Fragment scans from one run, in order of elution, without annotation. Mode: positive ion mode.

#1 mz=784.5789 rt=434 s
184.0733 (100), 782.5682 (14), 599.4990 (10), 784.5902 (9), 146.9818 (6), 723.4976 (6), 577.5231 (4), 578.5168 (4), 185.0776 (4), 600.5112 (4), 781.5786 (3), 597.4766 (3)

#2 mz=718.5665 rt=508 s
184.0730 (100), 282.2759 (11), 306.2778 (11), 185.0795 (10), 308.3002 (10), 577.5186 (9), 575.5073 (7)

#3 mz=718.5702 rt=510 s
184.0745 (100), 282.2820 (14), 577.5228 (13), 306.2811 (10), 308.2942 (9), 575.5054 (7), 718.5723 (6), 185.0722 (5)

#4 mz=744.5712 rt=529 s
184.0739 (100), 605.5499 (26), 308.2959 (25), 185.0752 (10), 604.5347 (10), 306.2798 (10), 603.5313 (9), 606.5492 (7), 577.5185 (4), 309.2988 (4), 341.3136 (3), 310.3020 (3)

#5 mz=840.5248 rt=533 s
184.0722 (100), 782.5691 (35), 783.5718 (22), 780.5482 (22), 146.9810 (19), 723.4932 (12), 185.0774 (12), 599.4976 (11), 724.4897 (10), 837.6205 (10), 781.5616 (9), 721.4735 (8), 838.5131 (8), 838.6158 (6), 784.5729 (6), 597.4865 (6), 577.5184 (6), 578.5168 (5), 579.5345 (5), 576.5001 (4), 725.4882 (4), 307.2618 (4)

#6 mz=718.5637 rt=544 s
184.0733 (100), 575.5048 (22), 577.5192 (15), 282.2787 (12), 308.2928 (11), 603.5349 (9), 576.5060 (8), 339.2928 (8), 185.0759 (7), 579.5317 (6), 306.2733 (6), 313.2699 (5), 578.5126 (5), 325.2679 (4)

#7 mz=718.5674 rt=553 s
184.0732 (100), 282.2784 (17), 577.5150 (16), 325.2751 (13), 308.2935 (12), 575.4978 (10), 576.5101 (9), 578.5195 (7), 579.5369 (7), 326.2772 (6), 185.0788 (6), 718.5717 (6), 306.2767 (5), 603.5285 (4), 339.2726 (4), 283.2873 (4)

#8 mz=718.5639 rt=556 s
184.0733 (100), 575.5040 (16), 577.5210 (11), 282.2808 (11), 325.2744 (10), 306.2758 (6), 603.5318 (6), 576.5093 (6), 578.5202 (6), 307.2734 (5)

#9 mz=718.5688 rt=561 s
184.0735 (100), 575.5031 (23), 282.2784 (18), 577.5159 (17), 325.2701 (14), 308.2931 (13), 576.5123 (11), 579.5381 (9), 306.2821 (7), 578.5262 (7), 124.9975 (5), 601.5212 (4), 185.0737 (4)

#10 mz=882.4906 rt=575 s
305.9811 (100), 882.4846 (34), 306.9797 (22), 184.0729 (13), 880.4851 (11), 284.0018 (8), 307.9891 (7), 268.0070 (6), 283.0191 (6), 879.7183 (5), 605.5521 (5), 303.9795 (4), 478.3357 (4), 104.1089 (3), 578.5239 (3), 601.5237 (3), 603.5294 (3), 579.5277 (3)

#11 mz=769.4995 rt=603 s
184.0736 (100), 195.0031 (35), 769.5022 (13), 631.5614 (11), 575.5113 (8), 577.5173 (6), 576.5083 (4), 601.5165 (4), 597.4870 (3), 599.4962 (3), 310.3134 (3), 185.0751 (3), 709.5077 (3)

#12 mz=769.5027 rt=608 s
184.0732 (100), 195.0035 (53), 631.5648 (13), 769.4985 (10), 575.5072 (10), 601.5201 (7), 576.5113 (6), 185.0749 (5), 577.5043 (4), 632.5649 (4), 196.0098 (4), 579.5388 (3), 598.4750 (3), 307.2828 (3), 629.5576 (3)

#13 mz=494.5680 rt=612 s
494.5667 (100), 187.0340 (16), 454.3391 (5)

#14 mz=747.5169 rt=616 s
184.0728 (100), 575.5031 (24), 605.5490 (16), 576.5067 (10), 577.5187 (9), 606.5523 (7), 185.0763 (6), 306.2814 (4), 607.5651 (4), 603.5362 (4), 337.2749 (3), 578.5234 (3), 263.2394 (3), 307.2777 (2), 308.2979 (2)

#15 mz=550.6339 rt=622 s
550.6307 (100), 493.9998 (7), 548.0417 (5)

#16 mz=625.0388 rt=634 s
622.0290 (100), 623.0323 (18), 540.0064 (10), 477.9904 (4), 558.0166 (4)

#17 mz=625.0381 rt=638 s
622.0289 (100), 623.0320 (18), 540.0070 (10), 477.9894 (4), 558.0162 (4), 475.9932 (2), 393.9706 (2)

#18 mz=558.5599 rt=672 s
558.5607 (100), 294.3128 (5)

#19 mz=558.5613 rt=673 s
558.5639 (100), 294.3152 (4)

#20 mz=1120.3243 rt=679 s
307.2626 (100), 1120.3257 (45), 308.2661 (31), 263.2385 (18), 245.2276 (14), 309.2766 (8), 133.0867 (7), 1051.6693 (7), 1052.6825 (6), 264.2417 (5), 1053.6895 (5), 89.0600 (5), 283.1736 (4), 246.2313 (4), 1118.7877 (3), 679.4756 (3), 679.9731 (3), 281.2477 (3), 179.1803 (3), 109.1024 (3), 95.0863 (3), 177.1144 (3), 289.2520 (3), 195.1216 (3), 1096.7345 (3), 147.1146 (3), 1118.1218 (3), 363.2459 (2), 107.0845 (2), 239.1465 (2), 920.6130 (2), 161.1293 (2), 351.2921 (2), 608.3736 (2), 221.1397 (2)

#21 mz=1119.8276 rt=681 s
307.2645 (100), 1119.8197 (35), 263.2378 (19), 308.2677 (18), 1051.6758 (12), 245.2286 (8), 133.0854 (7), 1052.6757 (7), 309.2730 (7), 264.2426 (7), 177.1121 (5), 281.2466 (5), 351.2893 (4), 246.2283 (4), 149.1310 (4), 305.2529 (3), 327.2036 (3), 1053.6777 (3), 151.0955 (3), 283.1771 (3), 831.5571 (3), 161.1336 (3), 239.1489 (2), 141.1242 (2), 1117.7681 (2), 207.1726 (2), 310.2793 (2), 1118.1084 (2)

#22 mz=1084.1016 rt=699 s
307.2635 (100), 1084.0999 (25), 308.2674 (18), 263.2379 (17), 245.2269 (11), 133.0851 (9), 309.2829 (7), 177.1135 (6), 239.1480 (5), 904.0913 (4), 221.1412 (4), 264.2384 (3), 281.2480 (3), 89.0615 (3), 151.0965 (3), 93.0668 (3), 1022.6525 (3), 328.2232 (3), 1023.6504 (3), 1023.1440 (3), 1024.1559 (2), 162.1365 (2), 1030.0460 (2)

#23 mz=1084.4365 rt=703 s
307.2630 (100), 1084.4365 (34), 308.2654 (30), 133.0861 (12), 263.2363 (12), 245.2269 (9), 239.1520 (7), 309.2750 (6), 195.1214 (6), 1022.6537 (5), 1023.1540 (5), 111.1191 (5), 283.1727 (4), 123.1178 (4), 246.2339 (4), 305.2466 (4), 89.0584 (4), 281.2470 (4), 125.1283 (4), 289.2509 (3), 1082.7441 (3), 350.2380 (3), 1028.7103 (3), 1057.7102 (3)

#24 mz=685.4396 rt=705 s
685.4379 (100)

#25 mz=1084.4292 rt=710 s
307.2630 (100), 1084.4373 (53), 308.2669 (22), 263.2369 (11), 309.2746 (10), 245.2256 (9), 133.0852 (9), 177.1152 (8), 306.2049 (7), 283.1740 (6), 89.0611 (5), 193.1570 (5), 239.1472 (4), 284.1989 (4), 909.6584 (4), 95.0867 (4), 151.1099 (4), 1082.8003 (4), 175.1477 (4), 351.2925 (4), 195.1228 (4), 501.3784 (4), 1082.4501 (3), 105.0703 (3), 1082.3878 (3)

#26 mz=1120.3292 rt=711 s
307.2623 (100), 1120.3282 (67), 308.2654 (28), 263.2376 (20), 1051.6846 (13), 309.2749 (10), 1118.7922 (8), 1052.6836 (8), 133.0843 (7), 245.2300 (5), 123.1185 (4), 1117.7914 (4), 307.2132 (4), 264.2386 (4), 439.3454 (4), 679.4818 (4), 351.2871 (3), 1118.1337 (3), 341.2328 (3), 327.1951 (3), 175.1486 (3), 137.1304 (3), 1116.7494 (2), 699.9583 (2), 1053.6857 (2), 89.0605 (2)

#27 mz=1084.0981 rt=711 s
307.2632 (100), 1084.0978 (44), 308.2648 (16), 263.2358 (15), 133.0859 (12), 239.1486 (7), 245.2274 (5), 309.2766 (5), 151.0936 (4), 195.1252 (4), 1044.6615 (4), 177.1126 (4), 283.1695 (3), 289.2509 (3), 1082.4342 (3), 306.7226 (3), 89.0600 (3), 193.1574 (3), 439.3423 (3), 264.2410 (3), 175.1383 (3), 569.3158 (3), 245.2046 (2), 327.1992 (2)

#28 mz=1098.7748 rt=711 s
307.2634 (100), 1098.7715 (39), 308.2642 (21), 263.2350 (14), 309.2749 (10), 245.2247 (8), 133.0843 (7), 195.1302 (6), 1096.7909 (5), 264.2426 (4), 289.2566 (4), 246.2364 (4), 352.3017 (4), 831.5461 (3), 351.2934 (3), 125.1340 (3), 151.1039 (3)

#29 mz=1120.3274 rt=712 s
307.2635 (100), 1120.3287 (60), 308.2672 (17), 263.2357 (12), 1051.6777 (10), 1052.6753 (7), 245.2223 (6), 1118.7987 (6), 89.0609 (4), 1118.4709 (4), 309.2775 (3), 133.0849 (3), 264.2386 (3), 311.2988 (3), 1095.6958 (3), 1117.7792 (3), 95.0843 (3), 1118.1171 (2), 385.2573 (2), 165.1608 (2), 109.1018 (2), 111.1153 (2), 679.9782 (2), 283.1740 (2), 980.2045 (2), 840.0861 (2), 333.2854 (2), 920.6022 (2), 281.2456 (2), 831.5344 (2), 1117.8695 (2)

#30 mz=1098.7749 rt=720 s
307.2630 (100), 1098.7764 (43), 308.2658 (22), 263.2383 (19), 245.2215 (9), 133.0844 (9), 195.1231 (6), 246.2311 (5), 89.0606 (5), 147.1180 (5), 1096.8108 (5), 239.1543 (4), 137.1301 (4), 1097.0903 (4), 175.1492 (4), 309.2749 (4), 95.0857 (4), 264.2410 (3), 865.6335 (3), 294.2634 (3)

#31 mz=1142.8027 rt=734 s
307.2639 (100), 1142.8114 (37), 308.2661 (21), 263.2341 (14), 133.0846 (14), 309.2794 (12), 245.2268 (9), 89.0596 (7), 177.1116 (7), 327.2012 (6), 195.1264 (5), 351.2864 (5), 363.2475 (5), 207.1725 (5), 123.1169 (5), 283.1748 (4), 1084.1060 (4), 927.6435 (4)

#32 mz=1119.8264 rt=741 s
307.2637 (100), 1119.8240 (56), 263.2373 (15), 308.2665 (12), 309.2717 (12), 1051.6705 (10), 245.2257 (7), 679.4752 (7), 1052.6814 (6), 133.0852 (5), 341.2276 (4), 319.7183 (3), 1117.7798 (3), 109.1014 (3), 281.2485 (3), 699.4757 (3), 163.1476 (3), 979.7019 (3), 165.1633 (3), 1099.0737 (3), 283.1660 (3), 351.2883 (3), 121.1013 (3), 149.1311 (3), 1117.4541 (3), 1118.0973 (3), 135.1179 (3), 629.4270 (3), 831.5371 (3), 1117.1008 (3), 481.2732 (2)

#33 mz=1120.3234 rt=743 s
307.2629 (100), 1120.3289 (92), 308.2658 (26), 263.2357 (23), 1051.6757 (14), 245.2243 (12), 1052.6765 (7), 309.2764 (7), 1118.4452 (7), 1118.7714 (6), 281.2498 (5), 1117.0887 (5), 679.4706 (5), 95.0860 (5), 161.1326 (5), 840.0911 (5), 1117.7755 (5), 133.0874 (4), 839.5778 (4), 264.2414 (4), 246.2335 (4), 193.1589 (4), 207.1766 (3), 166.1692 (3), 83.0832 (3), 953.6860 (3), 123.1141 (3), 289.2523 (3), 979.7009 (3)

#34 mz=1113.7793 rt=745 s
307.2632 (100), 1113.7849 (34), 308.2672 (17), 263.2373 (15), 245.2277 (9), 133.0870 (9), 1051.6779 (7), 309.2793 (5), 179.1792 (4), 679.4701 (4), 264.2423 (4), 107.0710 (3), 165.1326 (3), 1112.0945 (3), 125.1343 (3), 131.0670 (3), 89.0626 (3), 281.2453 (3), 306.2070 (3), 1053.6874 (3), 1052.6895 (3)

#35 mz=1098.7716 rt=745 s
307.2639 (100), 1098.7870 (49), 308.2668 (22), 263.2367 (19), 309.2793 (10), 245.2250 (8), 133.0836 (7), 1096.7657 (5), 239.1475 (5), 865.6382 (4), 501.3809 (4), 195.1242 (4), 264.2394 (4), 175.1421 (4)

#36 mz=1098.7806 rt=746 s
307.2634 (100), 1098.7758 (39), 308.2660 (24), 263.2370 (12), 245.2309 (8), 133.0853 (8), 264.2376 (6), 309.2741 (5), 89.0597 (5), 283.1774 (4)

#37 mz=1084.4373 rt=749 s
307.2640 (100), 1084.4282 (54), 308.2643 (19), 263.2372 (16), 245.2260 (11), 309.2648 (7), 328.2148 (6), 133.0848 (6), 177.1124 (6), 239.1459 (4), 903.5795 (4)

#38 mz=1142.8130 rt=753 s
307.2642 (100), 1142.8147 (40), 308.2671 (17), 263.2352 (15), 133.0848 (13), 245.2273 (9), 309.2754 (8), 395.3191 (5), 239.1519 (4), 177.1102 (4), 283.1837 (4), 195.1216 (4), 1139.8297 (4), 137.1309 (3), 865.6325 (3)

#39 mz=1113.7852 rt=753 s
307.2636 (100), 1113.7815 (34), 308.2675 (26), 263.2386 (13), 245.2258 (8), 89.0595 (7), 1051.6868 (6), 133.0852 (6), 195.1202 (6), 246.2307 (6), 309.2752 (6), 1052.6870 (5), 264.2430 (4), 501.3789 (4), 179.1816 (4), 81.0733 (4), 351.2938 (4)

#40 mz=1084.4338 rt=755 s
307.2640 (100), 1084.4276 (41), 308.2650 (27), 263.2349 (24), 133.0853 (13), 245.2265 (11), 1082.7339 (9), 309.2679 (8), 239.1489 (6), 904.0776 (5)

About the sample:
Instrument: maXis
Method: no injection blank
Run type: blank
Project: GFOP - Food - Plate15 grain
Repository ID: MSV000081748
